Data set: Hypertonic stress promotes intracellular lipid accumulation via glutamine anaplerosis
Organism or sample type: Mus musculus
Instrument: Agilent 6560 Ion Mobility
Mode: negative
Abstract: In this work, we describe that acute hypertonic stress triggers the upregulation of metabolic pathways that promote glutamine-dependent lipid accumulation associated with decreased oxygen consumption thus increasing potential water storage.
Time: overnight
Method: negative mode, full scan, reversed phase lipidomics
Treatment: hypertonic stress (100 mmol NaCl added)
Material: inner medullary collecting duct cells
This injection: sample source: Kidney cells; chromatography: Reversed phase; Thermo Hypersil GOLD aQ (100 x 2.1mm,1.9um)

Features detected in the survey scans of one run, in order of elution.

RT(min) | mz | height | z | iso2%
18.02 | 299.1855 | 7.8e3 | - | -
18.04 | 215.0925 | 1.0e4 | - | -
18.06 | 871.0536 | 1.3e4 | - | -
18.06 | 355.2849 | 8.8e3 | - | -
18.07 | 264.9950 | 1.3e4 | - | -
18.07 | 273.0152 | 1.1e4 | - | -
18.07 | 373.1863 | 9.0e3 | - | -
18.07 | 431.2281 | 8.8e3 | - | -
18.07 | 111.0448 | 8.7e3 | - | -
18.07 | 357.1906 | 8.5e3 | - | -
18.07 | 1189.0812 | 8.2e3 | - | -
18.07 | 595.4108 | 8.0e3 | - | -
18.07 | 1205.0814 | 7.9e3 | - | -
18.09 | 447.0185 | 1.6e4 | - | -
18.09 | 218.9881 | 1.2e4 | - | -
18.09 | 271.0054 | 1.0e4 | - | -
18.09 | 1049.0672 | 1.0e4 | - | -
18.11 | 244.9852 | 1.4e4 | - | -
18.11 | 266.9994 | 1.1e4 | - | -
18.11 | 981.0629 | 1.1e4 | - | -
18.11 | 1027.0661 | 1.1e4 | - | -
18.12 | 531.0222 | 1.7e4 | - | -
18.12 | 481.0181 | 1.5e4 | - | -
18.12 | 695.0357 | 1.5e4 | - | -
18.12 | 523.0214 | 1.4e4 | - | -
18.12 | 771.0459 | 1.4e4 | - | -
18.12 | 709.0387 | 1.4e4 | - | -
18.12 | 292.9988 | 1.3e4 | - | -
18.12 | 272.9967 | 1.2e4 | - | -
18.12 | 875.0540 | 1.2e4 | - | -
18.12 | 241.0041 | 1.2e4 | - | -
18.12 | 1244.9204 | 1.1e4 | - | -
18.12 | 983.0628 | 1.1e4 | - | -
18.12 | 251.0022 | 1.0e4 | - | -
18.12 | 1089.0689 | 9.6e3 | - | -
18.12 | 1475.9929 | 8.3e3 | 1 | -
18.14 | 381.0075 | 1.6e4 | - | -
18.14 | 477.0201 | 1.6e4 | - | -
18.14 | 931.0587 | 1.2e4 | - | -
18.14 | 1071.0705 | 1.0e4 | - | -
18.14 | 1151.0766 | 8.3e3 | - | -
18.16 | 407.0105 | 1.5e4 | - | -
18.16 | 491.0201 | 1.5e4 | - | -
18.16 | 347.0074 | 1.3e4 | - | -
18.16 | 799.0489 | 1.3e4 | - | -
18.16 | 714.0108 | 1.3e4 | - | -
18.16 | 867.0540 | 1.3e4 | - | -
18.16 | 1481.0412 | 8.6e3 | - | -
18.17 | 499.0201 | 1.6e4 | - | -
18.17 | 474.2858 | 1.5e4 | - | -
18.17 | 667.0368 | 1.3e4 | - | -
18.17 | 849.0528 | 1.3e4 | - | -
18.17 | 794.9511 | 1.0e4 | - | -
18.19 | 1449.9763 | 2.2e4 | 1 | -
18.19 | 599.0284 | 1.5e4 | - | -
18.19 | 1094.9302 | 1.4e4 | - | -
18.19 | 811.0492 | 1.3e4 | - | -
18.19 | 1173.0815 | 8.5e3 | - | -
18.19 | 1179.0778 | 7.8e3 | - | -
18.19 | 1185.0818 | 7.7e3 | - | -
18.21 | 591.0301 | 1.5e4 | - | -
18.21 | 605.0308 | 1.4e4 | - | -
18.21 | 713.4943 | 1.3e4 | - | -
18.21 | 991.0639 | 1.1e4 | - | -
18.21 | 1480.0301 | 1.1e4 | - | -
18.21 | 337.0280 | 1.1e4 | - | -
18.21 | 1031.0640 | 1.0e4 | - | -
18.22 | 894.9441 | 2.0e4 | - | -
18.22 | 633.0331 | 1.6e4 | - | -
18.22 | 353.0081 | 1.6e4 | - | -
18.22 | 689.0388 | 1.4e4 | - | -
18.22 | 264.9909 | 1.4e4 | - | -
18.22 | 923.0584 | 1.2e4 | - | -
18.22 | 911.0576 | 1.2e4 | - | -
18.22 | 1127.0766 | 8.7e3 | - | -
18.24 | 513.0221 | 1.6e4 | - | -
18.24 | 691.0378 | 1.5e4 | - | -
18.24 | 419.0143 | 1.5e4 | - | -
18.24 | 711.0393 | 1.4e4 | - | -
18.24 | 727.0392 | 1.4e4 | - | -
18.24 | 585.0285 | 1.4e4 | - | -
18.24 | 263.0048 | 1.3e4 | - | -
18.24 | 929.0583 | 1.3e4 | - | -
18.24 | 327.0005 | 1.2e4 | - | -
18.24 | 963.0621 | 1.2e4 | - | -
18.26 | 785.0473 | 1.4e4 | - | -
18.26 | 885.0549 | 1.3e4 | - | -
18.26 | 255.0055 | 1.2e4 | - | -
18.26 | 279.0017 | 1.2e4 | - | -
18.26 | 943.0595 | 1.2e4 | - | -
18.26 | 1423.9604 | 1.1e4 | 1 | -
18.26 | 267.0050 | 1.1e4 | - | -
18.26 | 229.0078 | 1.0e4 | - | -
18.26 | 1025.0665 | 1.0e4 | - | -
18.26 | 1063.0683 | 9.9e3 | - | -
18.26 | 1203.0833 | 8.2e3 | - | -
18.27 | 757.0442 | 1.4e4 | - | -
18.27 | 1144.9272 | 1.4e4 | - | -
18.27 | 883.0546 | 1.3e4 | - | -
18.27 | 1294.9169 | 1.1e4 | - | -
